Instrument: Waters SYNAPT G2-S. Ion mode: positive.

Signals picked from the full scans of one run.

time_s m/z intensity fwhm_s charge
1042 322.2123 6.8e2 227 -
1042 252.1956 4.4e2 37 -
1042 180.1023 3.2e2 45 -
1042 158.1539 2.6e2 57 -
1047 556.4405 7.7e2 204 -
1047 459.2771 5.9e2 28 -
1047 809.7356 5.4e2 57 -
1047 127.0729 5.3e2 110 -
1047 584.4711 4.7e2 147 -
1047 264.1960 4.4e2 74 -
1047 210.9898 3.9e2 69 -
1047 833.7382 3.6e2 25 -
1047 811.7446 3.5e2 40 -
1047 252.2073 3.0e2 40 -
1047 135.0805 2.9e2 35 -
1050 690.1940 7.7e2 166 -
1050 843.6765 6.0e2 101 -
1050 227.1993 5.4e2 52 -
1050 225.1600 4.5e2 105 -
1050 700.5673 3.7e2 42 -
1050 158.1902 3.0e2 28 -
1055 133.0862 1.3e3 277 -
1055 820.7338 7.3e2 154 -
1055 441.3204 4.8e2 45 -
1055 268.2984 3.8e2 94 -
1055 270.3148 3.4e2 77 -
1055 124.1129 3.1e2 28 -
1059 522.5952 7.2e2 73 -
1059 224.1642 6.6e2 150 -
1059 286.3123 5.2e2 33 -
1059 207.1851 4.5e2 210 -
1059 614.4823 3.8e2 42 -
1059 424.3627 3.5e2 50 -
1059 760.5655 3.0e2 57 -
1062 752.2259 1.0e3 35 -
1062 838.2391 7.5e2 98 -
1062 212.1645 6.0e2 147 -
1062 431.0822 5.4e2 17 -
1062 261.1961 5.1e2 82 -
1062 187.1263 4.0e2 37 -
1062 344.9894 3.9e2 37 -
1062 372.1006 3.7e2 57 -
1062 413.2639 3.6e2 52 -
1062 253.1904 3.6e2 49 -
1062 358.0430 3.6e2 85 -
1062 816.6437 3.4e2 33 -
1062 688.5167 2.9e2 20 -
1067 323.1959 7.5e2 194 -
1067 786.5944 6.6e2 109 -
1067 796.7262 5.8e2 25 1
1067 829.6653 5.7e2 150 -
1067 208.0333 4.9e2 77 -
1067 831.6851 4.6e2 53 -
1070 102.0917 1.0e3 162 -
1070 170.1366 8.7e2 154 -
1070 363.3094 7.4e2 255 -
1070 810.7517 6.9e2 145 -
1070 354.2837 6.4e2 78 -
1070 608.3816 6.1e2 85 -
1070 175.1326 5.3e2 259 -
1070 162.0916 4.8e2 117 -
1070 236.2003 4.0e2 109 -
1070 208.1336 3.9e2 28 -
1070 184.1697 3.5e2 44 -
1070 846.7479 3.3e2 77 -
1070 198.1848 3.0e2 69 -
1070 793.7028 2.7e2 37 -
1075 178.1226 7.8e2 207 -
1075 182.1729 7.1e2 264 -
1075 292.1900 7.1e2 142 -
1075 224.0592 5.9e2 130 -
1075 407.3350 5.3e2 219 -
1075 600.4593 4.9e2 17 -
1075 358.0651 4.7e2 94 -
1075 104.1074 4.6e2 77 -
1075 727.2200 4.6e2 24 -
1075 603.5307 4.0e2 57 -
1075 154.1227 3.7e2 89 -
1075 351.0990 3.5e2 94 -
1075 109.1017 3.1e2 130 -
1075 223.1809 2.9e2 52 -
1079 209.1642 1.6e3 37 -
1079 343.9917 1.5e3 45 -
1079 195.1228 8.6e2 137 -
1079 615.1779 7.7e2 45 -
1079 607.3892 4.9e2 62 -
1079 227.2024 4.7e2 33 -
1079 475.0022 4.5e2 139 -
1079 590.4245 4.2e2 49 -
1079 215.1256 3.8e2 40 -
1079 509.3595 3.0e2 37 -
1083 348.3250 1.1e3 97 -
1083 693.1850 6.4e2 60 -
1083 490.0525 4.7e2 40 -
1083 236.1656 4.6e2 62 -
1083 477.2992 4.2e2 147 -
1083 191.0001 3.3e2 45 -
1087 327.2006 1.3e3 251 -
1087 803.2508 8.7e2 15 -
1087 199.1806 8.3e2 107 -
1087 176.1071 7.4e2 214 -
1087 167.1543 7.0e2 90 -
1087 459.2827 5.0e2 28 -
1087 174.0901 4.8e2 255 -
1087 166.1082 4.7e2 44 -
1087 192.9807 3.6e2 49 -
1087 282.2052 3.4e2 77 -
1091 210.1852 1.0e3 220 -
1091 723.5103 9.7e2 52 -
1091 210.1574 8.5e2 49 -
1091 768.7032 6.8e2 57 -
1091 848.7656 6.5e2 65 -
1091 664.4438 5.4e2 24 -
1091 652.4088 4.7e2 117 -
1091 540.1617 4.7e2 32 -
1091 825.7675 4.6e2 97 -
1091 355.2160 3.8e2 42 -
1091 783.7215 3.8e2 122 -
1091 523.5991 3.7e2 57 -
1091 262.1817 3.6e2 45 -
1091 170.1292 3.0e2 32 -
1091 708.1298 2.8e2 37 -
1091 516.5389 2.5e2 20 -
1095 285.3339 1.3e3 119 -
1095 284.0249 8.9e2 117 -
1095 499.1511 5.4e2 122 -
1095 313.3208 4.5e2 105 -
1095 259.2817 4.5e2 187 -
1095 280.1886 3.6e2 37 -
1099 399.2496 9.2e2 179 -
1099 354.2848 7.7e2 162 -
1099 787.6016 5.5e2 216 -
1099 628.4968 4.6e2 82 -
1099 688.5204 4.5e2 73 -
1099 537.4843 4.2e2 60 -
1099 765.2191 4.2e2 139 -
1099 119.0864 3.9e2 40 -
1099 759.5660 3.7e2 37 -
1099 202.1796 3.6e2 65 -
1099 137.0837 3.1e2 28 -
1104 838.2312 8.1e2 32 -
1104 167.1182 4.7e2 49 -
1104 797.7397 4.4e2 114 -
1104 681.4873 2.7e2 37 -
1107 415.2512 7.9e2 227 -
1107 817.6705 5.8e2 45 -
1107 836.7633 5.8e2 130 -
1107 277.1905 5.6e2 154 -
1107 170.1176 4.3e2 48 -
1107 607.3847 3.5e2 24 -
1107 235.1813 3.5e2 33 -
1112 268.2610 7.8e2 17 -
1112 693.1773 7.5e2 211 -
1112 151.0970 6.3e2 182 -
1112 707.1334 6.1e2 37 -
1112 821.7384 5.2e2 52 -
1112 815.6374 5.0e2 48 -
1112 320.2915 4.7e2 37 -
1112 805.2411 3.7e2 28 -
1115 764.2155 8.0e2 89 -
1115 823.7410 6.9e2 20 -
1115 347.3134 6.1e2 130 -
1115 600.4653 4.9e2 182 -
1115 427.3888 3.3e2 41 -
1119 166.1591 7.8e2 53 -
1119 181.1335 7.1e2 159 -
1119 211.1809 5.3e2 155 -
1119 193.1697 4.9e2 117 -
1119 731.1320 3.2e2 44 -
1119 552.5048 2.6e2 45 -
1124 346.3096 1.1e3 138 -
1124 182.1902 7.9e2 223 -
1124 193.1419 6.4e2 24 -
1124 476.3044 5.6e2 211 -
1124 807.7110 5.6e2 33 -
1124 835.7503 4.7e2 62 -
1124 198.9908 4.4e2 235 -
1124 459.2763 4.1e2 57 -
1124 227.2000 3.5e2 142 -
1124 264.1964 3.3e2 28 -
1124 744.5521 3.2e2 48 -
1127 219.1869 1.2e3 474 -
1127 231.2511 7.3e2 97 -
1127 540.4453 4.9e2 73 -
1127 388.2540 4.6e2 117 -
1127 101.0601 4.5e2 255 -
1127 207.1492 3.8e2 105 -
1127 236.2001 3.7e2 28 -
1127 297.0223 3.6e2 37 -
1127 686.5412 3.4e2 20 -
1127 753.2293 3.2e2 70 -
1127 291.1410 3.0e2 24 -
1127 441.3214 2.7e2 24 -
1132 763.2231 1.5e3 24 1
1132 663.4595 1.4e3 37 -
1132 327.0773 1.1e3 137 -
1132 234.1856 9.1e2 17 -
1132 726.2218 7.8e2 40 -
1132 343.2950 7.2e2 133 -
1132 750.5167 6.1e2 45 -
1132 763.1994 5.4e2 37 -
1132 431.0856 5.2e2 138 -
1132 357.2108 4.9e2 44 -
1132 837.7573 4.4e2 28 -
1132 523.4709 3.5e2 32 -
1132 570.4579 3.1e2 40 -
1132 816.6490 2.9e2 41 -
1132 839.7749 2.8e2 40 -
1135 170.1654 6.6e2 60 -
1135 286.3117 5.8e2 72 -
1135 838.7823 4.8e2 82 -
1135 164.1072 4.6e2 90 -
1135 696.4333 4.5e2 190 -
1135 252.1963 4.2e2 40 -
1135 376.3557 4.1e2 57 -
1135 371.3267 3.8e2 198 -
1135 584.4709 3.7e2 61 -
1135 631.1115 3.7e2 62 -
1135 445.2929 2.9e2 37 -
1140 209.2010 1.2e3 195 -
1140 848.7559 6.6e2 89 -
1140 766.6857 5.3e2 25 -
1140 672.5243 4.2e2 105 -
1140 262.1801 3.7e2 170 -
1140 834.7457 3.4e2 57 -
1140 505.1059 3.4e2 37 -
1140 680.4749 3.2e2 37 -
1140 469.3901 3.1e2 28 -
1140 754.6290 2.8e2 25 -
1140 391.3401 2.3e2 32 -
1144 250.1916 5.6e2 57 -
1144 499.1540 5.4e2 15 -
1144 149.0829 5.0e2 73 -
1144 786.6048 5.0e2 57 -
1144 415.2569 4.6e2 50 -
1144 307.1981 4.5e2 73 -
1144 520.1338 4.0e2 40 -
1144 701.4074 3.7e2 40 -
1144 401.2368 3.6e2 41 -
1144 843.6827 3.4e2 40 -
1144 821.7312 3.3e2 65 -
1144 658.5188 3.2e2 28 -
1144 788.6082 3.1e2 20 -
1144 328.9615 2.8e2 40 -
1147 664.4547 1.4e3 146 -
1147 520.3306 5.1e2 113 -
1147 118.0657 4.9e2 239 -
1147 374.3422 4.8e2 57 -
1147 184.1815 4.6e2 97 -
1147 424.3616 4.4e2 69 -
1147 796.7231 4.0e2 40 -
1147 355.2841 3.3e2 20 -
1147 320.7166 3.2e2 52 -
1147 221.1381 3.1e2 68 -
1147 557.4435 3.1e2 57 -
1152 503.1141 4.4e2 28 -
1152 413.2654 4.1e2 21 -
1152 628.5002 3.6e2 73 -
1152 614.4845 3.0e2 21 -
1152 364.3153 3.0e2 28 -
1156 779.1546 1.2e3 17 -
1156 105.0338 7.3e2 85 -
1156 468.3880 6.8e2 174 -
1156 564.3564 6.6e2 174 -
1156 241.2348 4.1e2 57 -
1156 678.4773 3.5e2 37 -
1156 526.4294 3.0e2 68 -
1160 309.2174 9.6e2 93 -
1160 726.2357 8.7e2 20 -
1160 153.1389 6.3e2 145 -
1160 824.7543 5.9e2 81 -
1160 432.2787 5.8e2 287 -
1160 259.2832 5.5e2 41 -
1160 634.4466 3.6e2 40 -
1160 165.1388 3.4e2 133 -
1160 349.3286 2.8e2 97 -
1160 110.0716 2.8e2 32 -
1160 167.1181 2.4e2 37 -
1164 324.3253 7.1e2 269 -
1164 539.1644 6.8e2 24 -
1164 786.5962 6.4e2 20 -
1164 608.3860 5.0e2 57 -
1164 805.2468 4.1e2 60 -
1164 551.5012 4.0e2 28 -
1169 782.1417 6.0e2 130 -
1169 723.5160 5.4e2 32 -
1169 218.1077 4.9e2 182 -
1169 181.1582 4.1e2 88 -
1169 806.7141 4.1e2 90 -
1169 784.4826 3.3e2 32 -
1169 230.1505 3.1e2 32 -
1169 223.1818 3.1e2 48 -
1172 409.1807 1.1e3 25 -
1172 284.0257 7.8e2 57 -
1172 728.2247 6.0e2 105 -
1172 124.1131 4.3e2 28 -
1172 250.1895 4.2e2 93 -
1172 556.4342 4.2e2 25 -
1172 754.2393 3.6e2 57 -
1172 274.1695 3.2e2 57 -
1176 210.1559 6.5e2 68 -
1176 600.4694 4.5e2 53 -
1176 271.1526 4.4e2 97 -
1176 270.3154 3.9e2 81 -
1176 849.7593 3.9e2 97 -
1176 135.0799 2.9e2 57 -
1180 163.0755 7.8e2 57 -
1180 328.2084 5.7e2 122 -
1180 369.4283 4.5e2 158 -
1180 732.5455 3.7e2 57 -
1180 127.1127 3.4e2 28 -
1180 731.1304 2.9e2 17 -
1184 342.0156 6.4e2 64 -
1184 693.1727 5.6e2 17 -
1184 694.1822 4.6e2 41 -
1184 208.0325 4.3e2 17 -
1184 520.1359 4.3e2 45 -
1184 358.0689 3.4e2 50 -
1184 325.2124 2.7e2 25 -
1184 184.1694 2.6e2 25 -
1184 608.3932 2.5e2 28 -
1189 781.1451 1.1e3 48 -
1189 324.3261 4.9e2 25 -
1189 783.7196 3.7e2 40 -
1189 212.1650 3.6e2 32 -
1189 728.5858 3.3e2 68 -
1189 355.2214 3.3e2 28 -
1189 828.2607 2.9e2 44 -
1189 633.1118 2.8e2 50 -
1192 193.1452 6.9e2 165 -
1192 539.1588 4.8e2 85 -
1192 388.2530 4.8e2 93 -
1192 315.1772 4.6e2 125 -
1192 577.1253 3.9e2 28 -
1192 376.3562 3.7e2 28 -
1192 665.4579 3.5e2 73 -
1192 284.0227 3.5e2 48 -
1192 690.1896 3.1e2 28 -
1192 607.3906 2.9e2 37 -
1197 710.1946 6.5e2 32 -
1197 556.4394 6.2e2 165 -
1197 280.0960 5.5e2 178 -
1197 809.7313 3.6e2 24 -
1197 608.3807 3.4e2 25 -
1197 795.7215 3.0e2 48 -
1200 707.1268 1.3e3 97 -
1200 611.3582 3.6e2 153 -
1200 552.6357 3.4e2 35 -
1200 109.1018 3.0e2 68 -
1200 540.4451 2.9e2 97 -
1204 837.2435 7.7e2 77 -
1204 170.1291 4.8e2 57 -
1204 805.2370 4.6e2 77 -
1204 259.2805 3.8e2 25 -
1204 693.1807 3.7e2 45 -
1204 393.2071 3.3e2 60 -
1204 523.5995 3.1e2 60 -
1204 147.0648 2.5e2 32 -
1209 237.1936 8.1e2 25 -
1209 129.1025 5.6e2 77 -
1209 614.1682 4.7e2 23 -
1209 351.0989 4.3e2 73 -
1209 728.2179 4.2e2 68 -
1209 779.1316 4.1e2 28 -
1209 413.2640 3.7e2 37 -
1209 476.3061 3.6e2 45 -
1209 849.7761 3.5e2 90 -
1209 238.1811 3.4e2 44 -
1209 768.7054 3.3e2 65 -
1209 207.1493 3.3e2 37 -
1209 262.1333 3.3e2 24 -
1209 669.4144 3.1e2 50 -
1209 176.1267 2.5e2 37 -
1212 104.1075 4.2e2 108 -
1212 195.1131 3.6e2 32 -
1212 236.1648 3.3e2 48 -
1212 551.5004 3.2e2 25 -
1212 634.4476 2.7e2 33 -
1217 283.0495 6.7e2 93 -
1217 608.3856 5.1e2 50 -
1217 209.0115 4.4e2 65 -
1217 137.0965 2.8e2 60 -
1220 804.2472 1.1e3 88 -
1220 252.1700 6.5e2 37 -
1220 251.0487 5.6e2 37 -
1220 343.0144 4.4e2 48 -
1220 137.1074 4.3e2 36 -
1220 119.0879 3.6e2 37 -
1220 349.1863 3.5e2 44 -
1220 810.7589 3.3e2 36 -
1225 577.3736 3.9e2 23 -
1225 427.3882 3.0e2 60 -
1225 831.6850 2.9e2 28 -
1225 441.3176 2.9e2 23 -
1225 319.2819 2.8e2 40 -
1229 727.2248 1.5e3 206 1
1229 614.1809 1.0e3 90 -
1229 487.5083 7.1e2 68 -
1229 539.1653 4.1e2 41 -
1229 135.1179 2.4e2 32 -
